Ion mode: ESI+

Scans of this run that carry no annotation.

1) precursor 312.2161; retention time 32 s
82.9450:2
89.0597:2
98.9842:1
103.0689:1
109.1011:1
157.0818:4
162.9416:1
174.8002:1
187.1110:1
190.1017:1
190.9878:2
192.9841:14
200.9725:2
206.9223:1
218.9831:20
224.9314:8
231.1376:2
232.9659:13
242.9501:33
247.9479:2
249.1482:4
250.9756:14
258.9629:1
259.9642:2
260.9607:100
277.1415:2
277.1805:1
278.9713:16
283.9779:2
288.9550:16
289.0693:1
295.1523:2
306.9104:1
306.9639:24

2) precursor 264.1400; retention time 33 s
84.9596:7
88.9524:24
105.0031:5
177.1280:4
190.9884:6
194.9831:7
200.9731:18
202.9514:7
204.9680:8
212.9348:18
212.9545:6
218.9833:82
220.9809:17
221.9824:24
222.9412:40
222.9781:100
230.9478:5
236.0097:23
240.9316:8
240.9522:37
241.0931:5
241.9988:7
245.9975:4
246.1168:4
247.0944:4
258.9279:4
258.9621:12
260.9612:6

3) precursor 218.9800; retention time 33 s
84.9595:1
116.9878:1
134.9984:3
153.0089:1
162.9933:3
172.9775:2
182.9610:1
190.9881:18
200.9723:15
218.9831:100

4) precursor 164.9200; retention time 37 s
82.0138:3
83.0143:6
100.0241:17
101.0249:42
114.0396:1
118.0347:6
119.0186:4
119.0355:14
120.0804:2
123.0408:1
124.0411:4
128.0188:1
142.0347:6
142.0521:2
147.0438:1
147.0908:4
148.0748:1
164.9201:100

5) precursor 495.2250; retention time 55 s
79.0543:21
81.0335:34
81.0700:8
83.0491:34
85.0284:21
91.0542:25
93.0699:23
95.0490:20
97.0283:21
105.0700:16
107.0490:16
107.0854:9
109.0646:20
111.0441:24
113.0231:17
119.0854:18
131.0333:19
133.1005:8
135.0437:15
139.0573:13
153.0532:12
155.0334:8
163.0379:16
163.0753:7
165.0907:23
181.0498:27
199.0591:28
217.0704:19
243.0861:25
287.1123:22
313.1275:7
339.1445:7
459.2031:17
477.1500:7
477.2130:55
495.2295:100

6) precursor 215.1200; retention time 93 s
81.0699:3
91.0540:1
93.0697:2
95.0489:3
95.0855:2
97.0508:3
99.0439:2
105.0697:3
107.0850:1
109.0283:1
109.0647:4
111.0438:1
114.0548:1
116.0703:2
123.0436:2
123.0800:2
127.0387:1
128.0706:1
133.0646:1
137.0230:2
137.0595:3
139.0724:100
141.0548:1
151.0394:2
151.0727:28
153.0881:10
155.0344:2
155.0702:3
169.0493:2
169.0857:2
171.0992:4
179.0699:3
179.1051:2
183.0984:2
197.0444:2
197.0802:2

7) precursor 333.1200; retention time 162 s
81.0699:4
83.0492:3
87.0440:4
95.0490:5
95.0853:3
99.0436:5
107.0853:3
109.0645:4
111.0440:3
113.0597:3
121.0646:4
125.0593:4
135.0802:3
137.0594:3
149.0591:3
151.0749:3
163.0750:3
167.0701:3
173.0959:3
217.1042:3
252.0936:4
255.1129:6
273.0931:3
273.1227:8
275.1093:100
280.0885:5
280.1225:5
287.1057:6
287.1371:4
289.1532:3
297.0862:3
298.0984:6
298.1351:4
301.1192:23
315.0959:21
315.1326:17

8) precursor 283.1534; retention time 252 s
93.0696:33
95.0489:59
99.0438:47
107.0853:36
109.0646:37
119.0852:32
123.0801:34
131.0852:30
133.1009:33
135.0800:29
145.1009:34
147.0802:27
149.0957:32
159.0802:27
159.1166:44
161.0957:49
165.0906:28
173.0956:32
177.0906:36
177.1268:30
187.1113:27
189.0904:60
191.1060:36
201.0542:63
201.1269:61
205.1218:38
219.0654:32
219.1015:51
219.1373:99
229.1217:78
237.1108:27
247.0958:35
247.1323:100
265.1065:43
265.1428:71
283.1514:60

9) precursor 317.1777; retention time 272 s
79.0542:5
81.0699:13
83.0855:6
93.0697:12
95.0489:7
95.0853:13
97.0647:4
99.0439:7
105.0698:7
107.0853:10
109.0645:7
109.1010:5
111.0802:5
119.0853:6
121.0645:8
121.1009:6
123.0801:5
123.1165:8
131.0852:5
133.1010:5
135.0802:7
137.0596:5
145.1010:6
151.0751:6
153.0909:6
159.1162:4
163.0748:6
173.1320:9
181.0855:5
208.0683:5
264.1304:8
282.1407:9
285.1221:8
299.0952:4
299.1330:9
317.1790:100

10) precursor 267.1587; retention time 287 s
81.0699:8
85.0647:7
93.0697:8
95.0489:8
95.0853:9
97.0646:8
99.0438:16
105.0697:8
107.0853:11
109.0646:12
119.0853:10
121.1009:9
123.0801:10
131.0853:8
133.1009:10
135.0801:8
145.1009:10
147.1166:8
149.0959:11
161.0958:12
167.1063:10
171.1165:8
173.0957:8
175.1113:11
189.0907:9
189.1270:13
191.1061:11
203.1060:14
203.1427:11
207.1013:9
221.1166:12
231.1017:9
231.1373:20
249.1116:17
249.1479:22
267.1564:100

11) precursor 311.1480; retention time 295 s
93.0697:40
95.0490:37
95.0854:42
99.0439:46
105.0697:34
107.0853:46
109.0646:62
119.0853:43
121.0645:33
123.0802:49
127.0751:53
133.1010:39
135.0801:45
139.0751:46
145.1009:37
149.0959:38
153.0907:37
159.1166:41
161.0959:33
165.0908:44
177.0906:36
187.1113:43
191.1061:35
201.1269:35
205.1217:41
219.1371:35
229.1220:57
233.1168:91
247.1317:79
265.1430:40
275.1271:95
275.1631:49
293.0155:34
293.1376:100
293.1736:34
311.1459:86

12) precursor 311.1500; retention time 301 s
81.0699:16
85.0647:13
93.0697:14
95.0489:14
95.0853:14
97.0646:14
99.0438:19
107.0853:19
109.0646:25
119.0853:15
121.0645:18
123.0801:14
125.0594:13
127.0750:57
133.1009:13
135.0801:15
137.0958:19
139.0750:46
145.1008:15
149.0595:16
149.0958:20
153.0907:29
159.1166:13
177.0905:18
187.1113:17
205.1217:20
215.1065:17
219.1374:21
229.1219:23
233.1167:100
247.1322:50
265.1425:34
275.1270:56
275.1626:14
293.1375:66
311.1461:85

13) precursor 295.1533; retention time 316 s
81.0698:31
93.0697:35
95.0489:28
95.0853:36
99.0438:45
105.0697:28
107.0853:40
109.0646:52
119.0853:41
123.0801:38
125.0957:25
127.0750:26
131.0851:25
133.1007:34
135.0801:34
145.1009:30
147.0801:25
149.0958:32
157.1009:33
159.1165:38
161.0958:35
171.1165:30
175.1114:31
189.0905:27
189.1269:32
203.1062:30
213.1268:27
217.1221:39
231.1006:25
231.1370:51
249.1479:29
259.1324:52
259.1685:28
277.1065:25
277.1427:75
295.1517:100

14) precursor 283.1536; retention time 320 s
81.0699:36
93.0697:42
95.0490:33
95.0853:37
97.0647:29
99.0439:52
105.0697:32
107.0854:44
109.0646:39
119.0853:41
121.1009:35
123.0802:41
133.1008:36
135.0802:33
137.0959:27
145.1010:45
149.0231:53
149.0959:35
159.1166:46
161.0958:33
163.1116:27
165.0908:33
177.0905:32
187.1114:35
191.1063:36
201.1271:43
205.1220:56
219.1025:28
219.1376:77
223.1317:27
223.9890:64
229.1221:44
237.1478:27
247.1325:90
265.1427:100
283.1517:59

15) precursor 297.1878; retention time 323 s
81.0699:21
93.0697:19
95.0490:17
95.0854:27
99.0439:18
105.0697:18
107.0854:25
109.0646:22
109.1010:28
111.0802:15
119.0853:19
121.1009:22
123.0802:20
125.0958:14
131.0852:15
133.1009:20
135.0802:16
145.1010:21
149.0959:15
159.1166:19
163.1114:14
173.0957:17
177.0907:15
187.1113:17
191.1063:21
205.1220:20
215.1066:17
219.1015:19
233.1168:30
233.1530:16
251.1265:19
261.1118:19
261.1482:26
279.1221:32
279.1581:24
297.1903:100

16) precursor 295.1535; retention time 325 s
81.0699:29
85.0648:25
93.0698:33
95.0490:28
95.0854:36
99.0439:36
105.0697:25
107.0854:45
109.0647:60
119.0853:39
121.1010:30
123.0801:34
125.0958:26
131.0853:26
133.1010:32
135.0802:29
145.1009:27
149.0958:30
157.1010:34
159.1167:39
161.0959:35
167.1064:25
171.1163:29
175.1116:30
189.1270:33
203.1062:37
213.1272:31
217.1219:43
231.1019:31
231.1376:80
249.1479:48
259.1324:60
259.1684:26
277.1067:25
277.1428:89
295.1515:100

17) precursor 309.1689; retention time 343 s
81.0699:16
83.0491:11
85.0648:13
93.0697:15
95.0490:14
95.0854:15
99.0439:13
105.0697:14
107.0853:18
109.0646:17
117.0908:21
119.0853:16
121.1009:15
123.0801:14
131.0853:11
133.1009:15
135.0801:15
145.1010:17
149.0959:15
157.1010:15
159.1166:14
161.0959:14
171.1165:14
175.1114:13
203.1061:12
217.1221:13
227.1427:12
231.1371:15
245.1167:15
245.1532:20
263.1272:12
273.1478:26
273.1839:12
291.1221:20
291.1576:48
309.1667:100

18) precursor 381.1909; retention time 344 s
81.0700:27
91.0541:22
93.0698:33
95.0854:30
105.0698:42
107.0854:33
109.0646:25
119.0854:39
121.1010:21
125.0595:20
131.0853:23
133.1009:30
145.1011:32
147.0803:21
151.0752:20
157.1008:27
159.1168:22
161.0957:24
165.0908:19
171.1165:22
187.1479:55
197.1320:22
211.1480:20
219.1016:25
225.1634:23
253.1581:21
271.1688:61
281.1529:49
299.1271:52
299.1634:67
309.1478:23
317.1742:35
327.1584:100
345.1694:67
363.1796:41
381.1860:51

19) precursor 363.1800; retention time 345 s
81.0699:22
93.0698:21
95.0489:14
95.0854:22
97.0646:13
99.0437:12
105.0697:20
107.0854:23
109.0645:18
109.1012:17
119.0853:17
121.0646:16
121.1009:16
123.0801:12
131.0854:13
133.1010:14
135.0801:14
145.1009:17
147.0801:13
149.0959:13
157.1010:15
159.1167:15
161.0961:12
163.0733:27
171.1166:12
177.0888:21
207.0991:17
281.1528:21
299.1274:13
299.1631:31
309.1480:14
317.1743:14
327.1573:29
345.1323:12
345.1687:43
363.1768:100

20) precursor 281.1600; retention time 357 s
105.0697:4
107.0853:4
109.0647:4
121.0646:5
145.1010:4
149.0959:5
150.0992:5
157.1009:4
158.1044:4
159.0804:4
160.0836:5
161.0958:4
167.0814:4
171.1164:4
172.1198:9
174.0993:6
175.1114:5
181.1006:6
182.1043:48
185.0939:5
186.0992:8
189.1271:5
199.1114:8
200.1147:50
203.1061:6
210.0991:15
217.1224:8
218.1256:10
228.1098:57
235.1323:7
245.1166:8
245.1531:6
246.1202:100
263.1272:11
263.1634:6
264.1308:34

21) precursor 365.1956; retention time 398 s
81.0699:27
93.0697:34
95.0854:33
99.0439:18
105.0698:34
107.0854:30
109.0647:24
109.1011:29
119.0853:29
121.0646:24
121.1011:26
123.0802:19
131.0854:24
133.1010:29
135.0802:28
145.1010:35
147.0802:22
147.1166:18
149.0958:19
151.0751:21
157.1011:23
159.1169:29
161.0961:18
165.0909:21
171.1169:20
173.0958:26
187.1116:20
283.1678:56
284.1999:60
301.1789:36
311.1632:35
319.1893:19
329.1740:60
330.2079:41
347.1845:63
365.1927:100

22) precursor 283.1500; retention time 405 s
81.0699:50
85.0648:36
93.0698:41
95.0854:51
105.0698:37
107.0854:72
109.0647:42
109.1010:49
111.0802:36
113.0595:39
119.0853:46
121.1010:44
123.0802:45
125.0959:57
133.1009:47
137.0958:31
145.1010:50
149.0958:32
159.1167:57
161.0959:32
163.1114:37
165.0908:31
173.1321:34
177.1272:38
181.0857:52
187.1114:33
187.1477:34
205.1220:62
219.1378:81
223.1322:62
237.1479:32
247.1326:74
247.1689:59
265.0490:85
265.1431:100
265.1793:40

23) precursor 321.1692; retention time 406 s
81.0699:28
93.0697:24
95.0853:31
99.0439:15
105.0697:26
107.0853:32
109.0646:23
109.1010:24
119.0852:30
121.1011:27
123.0801:22
125.0959:17
131.0852:17
133.1008:27
135.0803:20
135.1165:22
137.0959:18
145.1008:29
147.1167:20
157.1009:19
159.1166:25
161.0959:17
165.0909:16
173.0956:19
175.1114:16
197.1322:15
215.1430:15
243.1377:20
257.1530:41
261.1481:18
275.1635:28
285.1478:37
285.1840:22
303.1580:62
303.1946:27
321.1666:100

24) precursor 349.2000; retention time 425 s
81.0699:23
91.0539:23
93.0698:24
95.0491:20
95.0854:28
105.0697:24
107.0854:37
109.0646:21
109.1010:20
119.0854:26
121.0646:21
121.1011:23
123.0802:19
131.0851:23
133.1008:20
135.0802:22
137.0958:18
143.0852:17
145.1012:25
147.1167:17
149.0961:23
157.1011:18
159.1168:23
161.0960:23
175.1114:21
197.1322:19
271.1687:19
285.1482:21
285.1841:41
303.1582:20
303.1943:24
313.1422:19
313.1789:40
331.1523:30
331.1895:69
349.1983:100

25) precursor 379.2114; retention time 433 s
81.0699:35
91.0541:23
93.0698:37
95.0854:45
97.0647:23
99.0440:23
105.0698:37
107.0854:43
109.0646:29
109.1010:25
111.0439:96
111.0803:22
119.0854:38
121.1011:29
123.0802:24
125.0596:29
131.0853:33
133.1011:28
135.0800:25
139.0751:35
145.1008:41
153.0909:24
157.1008:31
159.1166:28
161.0957:23
165.0908:22
173.1323:24
187.1116:26
283.1685:40
299.1639:38
315.1581:22
317.1750:32
343.1901:33
347.1463:23
361.1995:61
379.2074:100

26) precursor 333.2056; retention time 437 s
81.0699:28
85.0646:16
93.0698:24
95.0853:35
105.0697:26
107.0853:31
109.0647:18
109.1010:27
119.0853:27
121.1009:26
123.0802:17
131.0853:19
133.1009:28
135.0802:18
143.0853:16
145.0647:29
145.1009:24
147.1163:19
149.0960:19
157.1010:20
159.1167:22
171.1165:21
185.1322:16
187.1114:16
213.1272:16
227.1431:16
269.1536:26
269.1896:29
287.1639:25
287.1999:19
297.1481:19
297.1844:31
315.1209:18
315.1581:37
315.1941:51
333.2018:100

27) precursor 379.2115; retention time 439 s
81.0699:38
85.0647:48
93.0698:43
95.0491:30
95.0854:65
97.0647:32
99.0440:37
105.0698:41
107.0854:59
109.0648:39
109.1011:44
111.0439:39
111.0804:35
119.0852:51
121.0645:46
121.1009:49
123.0802:41
131.0854:38
133.1008:44
135.0804:36
139.0751:31
145.1010:51
147.1168:39
149.0961:36
157.1010:36
159.1167:40
161.0959:30
173.1327:31
187.1116:32
283.1684:30
295.1714:31
343.1897:51
344.1573:43
361.1990:47
362.1635:30
379.2064:100

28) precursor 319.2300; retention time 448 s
81.0699:72
85.0648:38
93.0697:61
95.0854:77
105.0697:53
107.0853:75
109.0646:41
109.1010:67
119.0853:71
121.1010:53
123.0802:44
131.0853:59
133.1009:71
135.0801:49
145.1009:70
147.1165:49
149.0959:46
157.1008:53
159.1167:57
161.0959:37
171.1164:45
173.1322:47
175.1114:46
185.1322:46
197.1324:46
201.1270:40
215.1431:42
255.1378:41
255.1739:47
273.1481:37
273.1843:62
283.1324:43
283.1687:68
301.1429:89
301.1790:100
301.2154:56

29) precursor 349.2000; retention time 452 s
81.0707:17
91.0541:15
93.0698:17
95.0854:25
105.0697:31
107.0853:23
109.1010:15
111.0438:32
119.0853:28
121.1011:13
131.0854:13
133.1009:23
139.0751:13
145.1010:16
147.1166:12
153.0907:14
157.1007:14
159.1165:16
171.1165:34
173.1321:19
185.1322:22
191.1060:12
205.1219:17
217.1220:21
229.1222:20
231.1375:12
239.1792:15
257.1894:100
267.1734:14
285.1482:13
285.1837:94
295.1684:15
303.1938:19
313.1780:32
331.1895:66
349.1964:56

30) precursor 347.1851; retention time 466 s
79.0543:22
81.0699:50
93.0697:56
95.0853:69
105.0698:40
107.0853:56
109.0645:23
109.1011:53
119.0854:46
121.1009:51
123.0801:25
123.1165:25
131.0852:37
133.1008:34
135.0802:25
135.1165:34
139.0749:31
143.0865:22
145.1010:46
147.1166:29
149.0959:28
157.1012:29
159.1168:39
161.0959:23
171.1164:24
173.1322:30
187.1476:22
227.1071:22
283.1689:76
294.2496:23
301.1790:44
311.1634:54
311.2006:28
312.2604:47
329.1742:100
329.2055:34

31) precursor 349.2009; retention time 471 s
81.0699:18
93.0697:17
95.0489:11
95.0853:21
105.0697:19
107.0853:23
109.0646:15
109.1011:20
111.0439:17
119.0854:20
121.1009:18
123.0800:13
131.0854:12
133.1008:20
135.0801:13
135.1166:11
137.0958:11
139.0749:12
143.0855:11
145.1009:16
147.1167:12
149.0959:11
151.0752:14
157.1011:11
159.1165:14
171.1163:11
175.1117:13
185.1322:12
187.1113:12
257.1892:13
267.1733:13
285.1839:48
303.1942:18
313.1787:31
331.1891:44
349.1971:100

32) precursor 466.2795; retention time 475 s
81.0699:21
85.0646:13
93.0699:16
95.0490:15
95.0854:27
97.0647:13
99.0441:17
105.0697:14
107.0854:22
109.0646:16
109.1012:25
119.0853:22
121.0645:14
121.1007:20
123.0802:13
125.0959:13
131.0855:14
133.1011:24
135.0803:14
135.1167:14
139.0749:12
142.0862:13
145.1009:14
147.1163:14
149.0960:13
157.1011:13
159.1164:16
161.0960:17
165.0911:14
171.1163:15
173.1322:13
395.2215:16
413.2318:24
431.1928:17
431.2513:17
448.2694:100

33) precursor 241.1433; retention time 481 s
81.0699:31
85.0648:21
93.0697:40
95.0853:50
97.0646:24
99.0440:26
105.0697:23
107.0854:67
109.1010:54
111.0801:21
119.0853:32
121.1010:100
123.0802:34
123.1165:34
125.0959:55
133.1010:23
135.1165:87
137.0957:21
139.0750:43
145.1007:33
149.0958:22
149.1322:29
159.1167:27
163.1115:58
163.1479:24
165.0907:24
177.1273:48
177.1638:23
181.0645:43
181.1218:63
195.1376:50
205.1221:74
205.1582:27
223.1320:84
223.1685:48
241.1396:73

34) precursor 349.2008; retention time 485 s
81.0699:21
93.0698:19
95.0854:27
105.0697:21
107.0854:26
109.0646:16
109.1010:24
119.0854:18
121.1010:19
123.0802:18
133.1010:19
135.0800:17
135.1166:13
145.1010:20
147.1164:16
149.0959:12
151.0751:36
157.1010:14
159.1165:16
161.0956:13
171.1163:14
175.1113:12
185.1322:12
197.1324:11
239.1788:13
243.1743:12
267.1740:15
271.1689:13
285.1840:48
303.1944:33
313.1788:28
313.2150:12
314.1455:20
331.1892:58
331.2265:14
349.1968:100

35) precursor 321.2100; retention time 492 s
81.0699:69
85.0647:35
93.0698:60
95.0854:83
99.0803:34
105.0698:53
107.0854:100
109.0646:34
109.1010:76
119.0853:70
121.1010:72
123.0803:35
123.1166:37
127.1115:57
133.1010:62
135.0802:33
135.1166:47
145.1009:58
147.1166:59
149.0960:35
149.1323:44
155.1063:38
157.1008:35
159.1167:50
171.1164:38
173.1322:42
175.1479:60
199.1477:35
257.1895:73
275.1995:41
285.1843:58
286.1539:56
303.1577:43
303.1945:79
303.2307:46
304.1636:56

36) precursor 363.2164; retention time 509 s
81.0335:18
81.0699:21
91.0541:14
93.0698:22
95.0490:19
95.0854:30
105.0698:25
107.0854:23
109.1011:21
111.0439:100
119.0853:24
121.1009:15
125.0595:14
131.0853:19
133.1009:20
143.0854:12
145.1010:19
147.1166:12
153.0908:16
157.1010:12
159.1165:14
161.1324:11
171.1165:12
177.0907:12
189.1270:19
255.1741:12
265.1582:11
267.1736:13
283.1685:33
285.1840:38
295.1687:17
301.1792:31
313.1787:24
331.1896:15
345.2055:18
363.2134:54

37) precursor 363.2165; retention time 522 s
81.0335:20
81.0699:24
91.0541:18
93.0698:27
95.0490:18
95.0854:37
105.0697:28
107.0854:27
109.1010:24
111.0439:100
119.0853:28
121.1009:19
125.0595:13
131.0853:23
133.1009:24
143.0853:15
145.1009:22
147.1165:15
149.0959:12
153.0907:15
157.1010:15
159.1166:16
161.0959:12
171.1164:17
177.0905:12
189.1270:22
257.1896:14
267.1737:12
283.1686:32
285.1841:39
295.1686:16
301.1793:28
313.1788:21
331.1894:20
345.2050:19
363.2128:60

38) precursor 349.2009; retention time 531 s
81.0699:24
93.0697:22
95.0490:14
95.0853:34
105.0698:19
107.0854:28
109.0645:20
109.1011:32
119.0854:24
121.1009:29
123.0802:19
123.1166:16
133.1010:23
135.0800:16
135.1167:16
145.1010:24
147.1166:20
149.0232:17
149.0961:17
159.1166:28
161.0960:16
161.1325:17
171.1164:16
173.1322:15
225.1632:17
243.1740:21
271.1694:15
285.1844:34
303.1971:32
313.1785:26
313.2155:20
314.1837:21
331.1872:42
331.2268:25
332.1928:23
349.1962:100

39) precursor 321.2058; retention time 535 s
81.0699:64
85.0648:34
93.0697:52
95.0854:88
105.0698:56
107.0854:81
109.0647:33
109.1011:82
119.0854:69
121.1010:100
123.0804:29
123.1165:42
125.0959:44
133.1010:54
135.0802:33
135.1167:44
145.1010:53
147.1166:73
149.1322:30
151.1115:42
157.1010:34
159.1167:46
161.1322:35
165.1273:41
173.1324:37
175.1116:31
175.1479:33
187.1479:31
257.1897:43
261.1845:48
275.1996:36
285.1843:57
285.2204:37
303.1944:74
303.2309:60
321.2031:93

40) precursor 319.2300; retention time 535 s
81.0699:79
93.0698:66
95.0854:96
105.0697:56
107.0854:92
109.0647:36
109.1010:79
119.0853:72
121.0645:35
121.1010:65
123.0802:37
123.1166:50
131.0854:38
133.1009:74
135.0801:42
135.1167:41
145.1009:72
147.1165:55
149.0959:47
157.1011:52
159.1167:62
161.0959:40
161.1324:45
163.1115:36
171.1166:41
173.1323:49
175.1117:44
175.1478:36
255.1741:51
273.1845:100
283.1690:71
283.2049:40
301.1429:39
301.1788:100
301.2146:79
319.2258:80
